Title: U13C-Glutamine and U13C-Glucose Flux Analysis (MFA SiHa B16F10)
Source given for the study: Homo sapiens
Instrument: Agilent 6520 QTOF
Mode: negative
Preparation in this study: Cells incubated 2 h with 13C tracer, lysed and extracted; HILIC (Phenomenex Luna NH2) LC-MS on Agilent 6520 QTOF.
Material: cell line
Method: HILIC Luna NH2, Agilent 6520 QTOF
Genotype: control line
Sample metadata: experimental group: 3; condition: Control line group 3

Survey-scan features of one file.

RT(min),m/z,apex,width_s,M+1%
9.23,221.051,1.4e4,60,-
9.25,367.242,5.5e3,93,-
9.28,788.544,2.9e4,71,48
9.28,131.080,4.2e3,43,9
9.30,790.586,1.1e4,57,49
9.30,174.086,5.5e3,39,-
9.30,155.045,3.3e3,34,-
9.31,127.050,5.9e3,42,-
9.33,145.060,7.4e4,46,8
9.36,816.609,4.1e3,56,50
9.40,792.593,4.7e3,57,-
9.43,329.091,3.2e3,73,-
9.48,189.033,8.7e3,44,-
9.53,780.566,3.7e3,78,-
9.56,257.923,4.1e3,37,-
9.63,330.918,7.4e3,40,-
9.63,261.055,6.9e3,86,-
9.63,208.933,6.2e3,55,-
9.66,258.920,1.6e4,42,-
9.68,312.907,5.3e3,43,28
9.68,332.915,4.0e3,40,-
9.70,808.565,3.3e3,67,-
9.78,221.107,4.1e3,37,-
9.79,955.972,3.8e4,47,20
9.83,270.975,9.5e3,19,-
9.83,300.037,4.3e3,11,-
9.84,802.560,3.1e4,37,47
9.84,216.068,1.0e4,14,-
9.84,273.985,5.6e3,19,-
9.86,202.052,7.5e4,10,9
9.86,205.062,4.4e4,10,5
9.86,224.022,2.7e4,13,11
9.86,148.990,4.7e3,13,-
9.86,309.083,3.9e3,15,22
9.88,221.015,2.3e4,10,-
9.88,201.056,1.9e4,10,-
9.88,204.065,1.4e4,10,-
9.88,302.000,1.0e4,11,-
9.88,298.990,8.8e3,10,-
9.88,227.031,8.1e3,13,-
9.89,115.021,1.1e4,13,-
9.89,181.050,8.1e3,13,13
9.89,239.069,5.1e3,12,-
9.91,207.083,4.3e3,8,-
9.94,186.045,2.3e4,10,-
9.96,190.052,1.1e5,10,5
9.96,187.041,9.7e4,10,9
9.96,189.051,3.6e4,10,-
9.96,193.061,3.4e4,10,-
9.96,192.063,1.1e4,9,-
9.96,160.061,3.8e3,17,-
9.98,288.985,6.1e3,17,-
9.98,291.997,3.9e3,10,-
10.01,316.120,4.1e3,11,-
10.06,215.034,1.9e4,15,-
10.06,212.022,5.5e3,19,-
10.06,256.077,5.2e3,22,18
10.09,322.077,2.5e4,22,19
10.09,438.163,8.2e3,20,28
10.11,218.103,2.3e5,19,10
10.11,321.080,7.2e3,23,-
10.13,254.079,1.6e4,19,12
10.13,155.064,5.9e3,32,-
10.13,400.054,3.9e3,17,20
10.14,437.205,4.7e3,13,-
10.14,452.177,3.6e3,24,-
10.16,146.081,1.2e4,19,-
10.18,154.062,6.2e4,35,-
10.18,216.083,3.9e3,13,-
10.23,216.087,4.1e3,13,-
10.29,128.035,4.6e4,17,8
10.29,214.048,2.3e4,30,-
10.29,287.142,4.5e3,18,36
10.31,248.972,5.8e3,68,-
10.49,176.044,7.3e3,40,-
10.49,232.924,4.9e3,37,-
10.53,146.045,1.1e4,23,7
10.66,188.939,3.6e3,19,-
10.91,273.127,1.5e4,20,30
11.08,135.030,8.5e3,27,-
11.08,362.973,4.5e3,115,14
11.26,405.156,8.8e3,63,-
11.28,271.098,6.2e3,68,-
11.33,193.054,4.9e3,45,-
11.33,465.175,4.5e3,57,-
11.36,391.288,3.9e3,69,-
11.38,305.023,5.6e4,73,-
11.38,422.992,5.4e3,82,19
11.38,440.944,5.3e3,92,-
11.38,470.031,4.6e3,61,-
11.39,223.020,2.9e4,80,9
11.39,551.031,1.9e4,60,-
11.39,586.997,4.3e3,63,-
11.41,387.025,5.5e4,68,13
11.41,574.992,1.5e4,69,-
11.43,469.028,2.9e4,64,-
11.43,656.995,8.6e3,63,-
11.43,532.982,7.0e3,91,16
11.43,340.989,5.7e3,97,-
11.44,263.012,8.4e3,115,-
11.44,504.995,7.4e3,68,22
11.44,306.026,5.7e3,73,-
11.44,522.943,4.9e3,78,-
11.44,285.100,4.8e3,63,-
11.46,59.015,6.0e4,101,-
11.46,492.990,1.8e4,84,-
11.46,715.032,5.0e3,46,-
11.48,427.018,1.7e4,83,-
11.48,633.032,1.0e4,54,-
11.48,127.001,5.8e3,82,-
11.49,141.017,3.1e5,95,5
11.49,509.020,1.0e4,74,-
11.49,614.984,5.3e3,77,-
11.49,738.997,5.1e3,57,-
11.51,345.015,2.7e4,94,-
11.51,410.987,2.5e4,99,-
11.53,552.033,4.0e3,57,23
11.53,792.900,3.5e3,64,-
11.56,444.975,3.5e3,50,-
11.64,143.021,3.4e3,79,-
11.68,604.941,3.3e3,29,-
11.83,245.043,6.6e3,23,-
11.89,358.943,5.7e3,102,20
12.16,151.026,1.6e4,19,-
12.19,450.979,7.3e3,115,-
12.26,173.104,1.1e4,60,-
12.28,255.107,6.0e3,43,-
12.28,516.950,3.6e3,107,18
12.28,440.936,3.6e3,26,-
12.29,328.984,2.1e4,128,-
12.33,131.082,3.4e3,86,-
12.36,195.054,6.1e3,18,11
12.38,434.947,5.4e3,47,13
12.38,509.016,3.3e3,15,-
12.44,368.976,1.0e4,91,-
12.44,352.945,6.5e3,61,12
12.46,246.981,1.9e4,146,8
12.46,181.009,6.4e3,156,-
12.46,258.986,3.6e3,155,-
12.48,280.969,4.2e3,153,-
12.54,286.973,8.7e3,71,-
12.59,204.970,6.9e3,79,-
12.61,176.983,2.3e4,195,-
12.64,310.933,3.6e3,74,-
12.76,276.942,4.4e3,179,-
12.81,358.943,3.6e3,19,-
12.91,270.940,5.7e3,92,-
13.03,167.021,6.5e3,17,-
13.16,198.965,6.2e3,118,-
13.16,254.960,5.3e3,235,-
13.43,379.956,5.5e3,19,-
13.43,485.920,3.5e3,19,-
13.44,168.028,2.0e4,19,8
13.44,313.985,5.0e3,19,-
13.46,146.046,3.5e4,18,7
13.46,273.992,7.7e3,19,12
13.46,250.033,3.3e3,18,-
13.48,419.948,4.2e3,20,-
13.49,208.020,4.7e3,18,-
13.49,128.035,4.6e3,17,-
13.58,227.100,3.3e3,45,-
13.64,334.896,7.9e3,79,-
13.66,400.867,6.3e3,79,-
13.68,145.098,2.4e4,50,-
13.69,134.973,3.6e3,125,-
13.76,294.903,1.3e4,84,-
13.78,228.932,1.1e4,77,-
13.78,230.928,3.3e3,54,-
13.79,188.939,2.6e4,84,-
13.84,156.952,5.7e3,166,-
13.86,540.053,7.2e3,21,22
13.86,562.035,4.7e3,23,22
13.91,662.101,3.9e3,22,-
14.01,116.963,9.2e3,189,-
14.11,122.968,1.1e4,57,-
14.23,98.953,3.9e3,177,-
14.49,244.055,7.1e3,19,-
14.53,168.043,2.9e4,23,6
14.53,242.080,2.5e4,22,9
14.53,278.047,8.5e3,23,16
14.54,96.971,1.1e4,21,-
14.54,122.978,8.6e3,25,-
14.56,182.059,1.0e4,24,9
14.59,78.960,5.6e3,22,-
14.76,445.053,3.7e3,18,16
14.88,122.972,6.2e3,8,-
14.96,122.969,5.6e3,47,-
15.08,442.112,3.7e3,13,-
15.14,272.089,1.2e4,21,17
15.14,330.062,3.4e3,15,-
15.16,306.077,2.9e5,21,13
15.16,350.041,1.3e4,24,16
15.19,328.059,4.6e4,23,14
15.19,635.142,5.9e3,15,-
15.19,372.022,5.3e3,22,-
15.19,309.082,3.6e3,15,-
15.21,344.033,5.3e3,25,-
15.21,657.124,3.5e3,15,32
15.26,330.060,3.7e3,20,-
15.28,353.049,2.1e5,19,21
15.28,526.165,3.7e4,21,33
15.28,375.031,9.4e3,19,23
15.34,295.043,8.5e3,20,29
15.39,267.093,3.8e3,16,-
15.46,454.111,3.9e3,30,37
15.49,229.135,1.4e4,21,-
15.49,239.059,3.3e3,16,-
15.51,307.111,8.1e4,20,20
15.53,373.083,7.5e3,17,23
15.54,355.074,1.9e4,12,20
15.54,333.091,1.2e4,20,-
15.54,157.077,3.3e3,17,16
15.56,289.102,6.4e4,18,19
15.63,174.955,5.0e3,111,-
15.64,248.973,5.3e3,235,-
15.68,161.046,5.1e3,14,-
15.68,189.053,4.8e3,16,-
15.69,174.043,7.0e3,14,-
15.69,188.057,4.8e3,12,-
15.69,233.065,3.4e3,10,-
15.71,231.064,1.0e4,11,-
15.73,507.056,9.5e3,20,33
15.73,147.030,7.8e3,17,10
15.73,261.073,5.6e3,14,22
15.78,443.046,9.5e3,14,-
15.78,96.970,6.6e3,17,-
15.78,120.981,4.5e3,19,-
15.78,272.004,3.5e3,23,19
15.78,351.969,3.2e3,16,-
15.79,327.998,6.6e3,20,-
15.79,192.018,5.6e3,18,-
15.79,112.041,4.5e3,15,-
15.79,349.980,4.0e3,21,-
15.79,465.029,3.2e3,15,-
15.81,210.028,2.7e4,19,9
15.81,421.064,1.2e4,14,16
15.81,115.051,6.9e3,18,-
15.81,288.004,4.2e3,17,-
15.83,232.011,2.2e4,20,-
15.84,78.960,8.7e3,19,-
15.84,343.973,4.3e3,17,-
15.88,613.132,5.7e3,25,-
15.89,236.988,7.1e3,25,17
15.91,117.019,8.0e3,18,-
15.96,133.014,3.8e4,17,-
15.98,136.025,3.8e3,17,-
15.99,115.004,9.8e3,17,7
15.99,628.056,8.8e3,20,27
16.03,302.533,4.4e3,21,-
16.08,593.049,1.7e4,19,14
16.08,609.027,5.0e3,17,-
16.08,132.030,3.6e3,21,-
16.09,565.048,1.3e4,20,20
16.09,573.072,4.4e3,18,42
16.09,615.036,3.8e3,16,-
16.11,285.033,5.1e3,20,-
16.11,587.029,3.5e3,20,21
16.13,425.080,4.2e4,18,18
16.13,576.084,8.2e3,20,14
16.13,570.064,5.6e3,20,-
16.14,571.068,6.4e4,20,13
16.14,606.074,3.1e4,24,23
16.14,612.094,9.2e3,24,-
16.14,614.107,5.1e3,21,-
16.14,255.113,4.4e3,11,22
16.14,326.962,4.0e3,9,-
16.14,333.092,4.0e3,12,21
16.16,174.016,3.2e4,14,-
16.16,329.971,1.9e4,10,14
16.16,215.973,6.7e3,11,-
16.16,171.006,5.9e3,14,-
16.16,314.963,3.4e3,10,-
16.18,447.062,9.3e3,19,-
16.19,216.981,1.3e4,15,14
16.19,251.994,9.1e3,12,-
16.24,523.046,4.8e3,14,21
16.28,274.894,8.7e3,22,-
16.28,404.043,3.4e3,15,-
16.29,348.904,4.0e3,16,-
16.29,236.912,3.5e3,21,-
16.31,252.914,2.2e4,12,13
16.31,174.943,1.3e4,13,-
16.31,330.884,4.2e3,16,-
16.33,118.942,8.8e3,21,-
16.33,96.962,5.3e3,14,-
16.33,216.911,5.0e3,15,-
16.34,334.863,7.5e3,19,-
16.34,290.870,3.8e3,21,-
16.38,288.950,9.3e3,12,21
16.39,265.042,5.1e3,22,-
16.41,366.927,4.9e3,9,22
16.41,322.045,3.8e3,18,-
16.44,323.029,1.4e4,14,-
16.44,328.052,3.5e3,27,-
16.46,351.073,3.9e3,17,-
16.48,346.056,1.7e4,18,16
16.48,354.044,4.1e3,14,22
16.48,121.030,3.3e3,16,-
16.69,210.916,4.9e3,14,-
16.69,248.974,3.9e3,32,-
16.74,176.930,3.3e3,140,-
16.76,655.108,3.2e3,19,38
16.81,612.147,1.1e4,22,-
16.81,633.126,1.0e4,22,28
16.81,649.100,5.0e3,21,32
16.83,671.082,3.2e3,19,-
16.86,305.068,9.9e3,24,26
16.86,286.912,4.2e3,45,26
16.89,613.145,6.7e3,22,-
16.91,611.144,3.9e4,23,-
16.91,370.021,6.2e3,18,22
16.93,306.076,3.7e4,29,14
16.93,272.090,3.7e3,24,20
16.94,573.115,4.8e3,17,30
16.98,338.891,3.8e3,23,22
16.99,234.915,2.4e4,14,9
16.99,263.006,1.1e4,21,-
16.99,390.864,3.7e3,12,24
16.99,214.933,3.5e3,13,-
17.01,174.948,3.6e4,19,-
17.01,312.891,1.3e4,12,17
17.01,252.924,1.2e4,13,-
17.01,294.883,6.6e3,13,-
17.01,330.899,5.6e3,14,17
17.01,196.922,4.7e3,13,-
17.01,372.859,4.4e3,15,26
17.01,78.960,3.2e3,22,-
17.03,216.927,3.6e3,10,-
17.04,256.896,4.4e3,24,-
17.04,248.973,3.7e3,91,-
17.21,196.909,1.2e4,9,-
17.23,194.906,1.3e5,20,-
17.23,195.906,2.2e4,19,-
17.24,196.906,1.2e4,14,-
17.24,350.859,9.3e3,25,28
17.26,272.883,3.8e4,21,23
17.26,176.897,2.0e4,20,-
17.26,192.907,9.6e3,50,-
17.26,177.896,3.9e3,19,-
17.29,159.893,4.1e3,21,-
17.31,116.929,1.8e4,20,12
17.34,270.885,6.1e3,19,-
17.36,204.913,3.4e3,105,-
17.58,176.926,3.4e3,14,-
17.59,138.940,3.9e3,325,-
17.68,685.200,5.4e3,21,40
18.01,191.020,7.9e4,19,9
18.03,111.009,6.3e3,18,-
18.04,294.994,4.2e3,19,-
18.06,194.031,3.4e3,17,-
18.36,194.936,8.7e3,40,-
18.41,270.882,6.8e3,81,-
18.46,402.011,3.6e3,19,-
18.48,440.132,4.3e4,22,26
18.51,210.916,9.4e3,310,-
18.69,402.996,6.9e3,20,-
18.74,132.937,6.5e3,249,-
18.78,426.022,1.7e4,20,-
18.81,431.038,3.8e3,20,15
19.24,194.935,7.7e3,17,-
19.26,194.905,8.3e3,17,-
19.53,194.937,8.1e3,11,-
19.71,286.912,5.8e3,129,-
19.91,194.936,8.7e3,96,-
20.06,208.935,3.8e3,179,-
20.26,270.881,6.8e3,165,-
20.28,272.883,5.7e3,207,-
20.31,481.977,5.7e3,20,-
20.39,196.907,3.8e3,151,-
20.46,306.077,2.0e4,245,16
20.49,194.906,1.2e4,148,-
20.49,259.922,3.5e3,74,-
20.51,504.943,3.5e3,21,-
20.53,402.995,7.0e3,21,-
20.54,482.962,1.4e4,22,-
20.64,506.990,4.4e3,21,43
20.66,426.022,1.1e4,24,16
20.66,511.005,6.2e3,23,18
20.68,527.969,6.3e3,24,16
20.69,505.988,2.8e4,22,-
20.69,543.942,7.6e3,23,-
20.69,565.939,3.3e3,21,-
20.81,413.860,3.6e3,17,-
21.04,413.865,3.9e3,12,-
21.11,194.933,8.8e3,4,-
21.24,413.858,4.0e3,7,-
21.29,194.935,8.9e3,17,-
21.44,413.859,3.6e3,11,-
21.51,194.934,8.6e3,30,-
21.79,176.928,3.5e3,48,-
21.91,196.907,3.5e3,60,-
22.03,413.863,4.3e3,42,-
22.04,194.936,8.2e3,39,15
22.06,194.905,8.4e3,39,-
22.16,413.860,4.3e3,27,-
22.36,196.905,3.3e3,10,-
22.38,380.905,6.1e3,284,-
22.51,502.837,3.3e3,261,-
22.54,442.870,4.3e3,310,-
22.59,499.842,5.2e3,355,-
